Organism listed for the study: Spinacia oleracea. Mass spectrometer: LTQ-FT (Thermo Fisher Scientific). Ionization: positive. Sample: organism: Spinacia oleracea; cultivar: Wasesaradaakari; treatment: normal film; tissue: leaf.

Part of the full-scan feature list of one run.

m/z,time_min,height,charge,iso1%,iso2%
474.630,22.33,3.5e4,-,-,-
1009.285,22.40,9.5e4,1,43,-
681.261,22.40,5.2e4,1,35,-
481.317,22.42,8.8e5,1,23,3
979.273,22.42,3.1e5,1,48,14
445.295,22.42,3.1e5,1,30,-
463.306,22.42,2.3e5,1,26,-
961.628,22.42,1.6e5,1,59,-
427.285,22.42,5.5e4,1,28,-
631.225,22.42,4.3e4,1,38,-
637.214,22.42,3.9e4,-,-,-
919.253,22.52,3.3e4,1,50,-
949.261,22.55,1.5e6,1,44,13
474.630,22.55,7.3e4,2,33,-
497.312,22.55,3.8e4,-,-,-
479.301,22.55,3.4e4,-,-,-
757.184,22.65,1.2e5,1,41,-
1069.342,22.65,5.3e4,1,49,-
489.635,22.72,1.2e5,2,34,-
979.270,22.75,2.4e6,1,40,11
996.302,22.75,4.6e4,1,49,19
540.613,22.82,3.8e4,-,-,-
841.352,22.85,8.0e4,1,36,-
495.114,22.91,6.7e5,1,23,2
803.203,23.00,1.3e6,1,34,9
455.192,23.00,6.6e4,1,16,-
401.601,23.00,5.8e4,2,28,-
252.087,23.00,5.1e4,1,13,-
609.219,23.00,4.3e4,-,-,-
457.208,23.07,2.2e5,1,21,-
492.245,23.07,4.5e4,-,-,-
965.260,23.07,3.5e4,1,36,-
235.181,23.13,1.6e5,1,16,-
425.093,23.17,4.9e4,-,-,-
633.241,23.17,4.8e4,1,25,-
833.213,23.20,2.8e6,1,31,8
416.606,23.20,1.4e5,2,29,-
277.742,23.20,3.3e4,-,-,-
277.745,23.20,3.3e4,-,-,-
833.185,23.23,1.1e5,1,48,11
677.136,23.39,6.8e4,1,28,-
235.181,23.42,1.5e5,-,-,-
589.192,23.46,7.4e5,1,29,4
1281.579,23.46,1.9e5,1,71,24
624.230,23.46,1.1e5,1,32,-
979.274,23.49,6.1e4,1,39,-
1083.358,23.49,5.5e4,1,72,-
235.181,23.55,1.3e5,-,-,-
467.159,23.55,6.9e4,1,30,-
591.208,23.58,5.0e4,1,25,-
622.214,23.61,9.1e4,1,24,-
626.246,23.61,4.0e4,1,25,-
609.219,23.64,1.7e5,1,27,4
495.332,23.64,5.2e4,1,31,-
380.033,23.79,6.5e4,-,-,-
431.192,23.85,2.2e5,1,19,-
592.204,23.85,9.2e4,1,23,-
448.218,23.85,5.9e4,1,23,-
861.377,23.85,4.4e4,1,45,-
269.139,23.85,4.3e4,1,13,-
377.042,23.85,3.8e4,-,-,-
473.202,23.91,1.2e5,1,27,-
490.229,23.91,5.5e4,1,18,-
1251.567,23.95,1.9e5,1,64,24
455.192,23.95,5.3e4,-,-,-
695.365,23.95,3.7e4,1,53,-
1119.526,23.98,3.6e4,1,65,-
817.219,24.07,2.0e6,1,35,9
408.609,24.07,8.4e4,2,27,-
272.413,24.07,3.4e4,-,-,-
235.181,24.23,1.5e5,-,-,-
622.215,24.23,4.2e4,1,30,-
873.414,24.23,3.6e4,-,-,-
847.229,24.26,3.7e6,1,36,9
423.614,24.26,1.6e5,2,28,-
609.220,24.26,7.8e4,1,32,-
282.417,24.26,7.2e4,-,-,-
423.623,24.26,4.0e4,-,-,-
817.221,24.30,6.4e5,1,39,9
509.130,24.33,1.3e5,1,21,-
495.332,24.36,4.5e4,1,24,-
693.278,24.40,3.6e4,1,33,-
509.093,24.43,1.2e5,1,21,3
592.204,24.49,1.0e5,1,25,-
1353.267,24.65,7.0e4,1,62,29
1015.201,24.68,1.6e5,1,46,17
485.109,24.68,1.0e5,1,25,-
1370.293,24.68,4.7e4,1,65,34
694.163,24.72,1.8e5,1,32,8
1032.228,24.72,1.3e5,1,47,18
677.136,24.72,1.0e5,1,29,8
823.173,24.72,9.9e4,1,35,12
847.231,24.79,5.6e4,1,36,-
947.346,24.79,4.6e4,1,44,16
1001.461,24.79,4.5e4,-,-,-
691.072,25.05,3.6e4,-,-,-
174.372,25.08,2.7e5,-,-,-
174.707,25.08,3.9e4,-,-,-
789.807,25.08,3.7e4,-,-,-
261.554,25.11,3.2e5,-,-,-
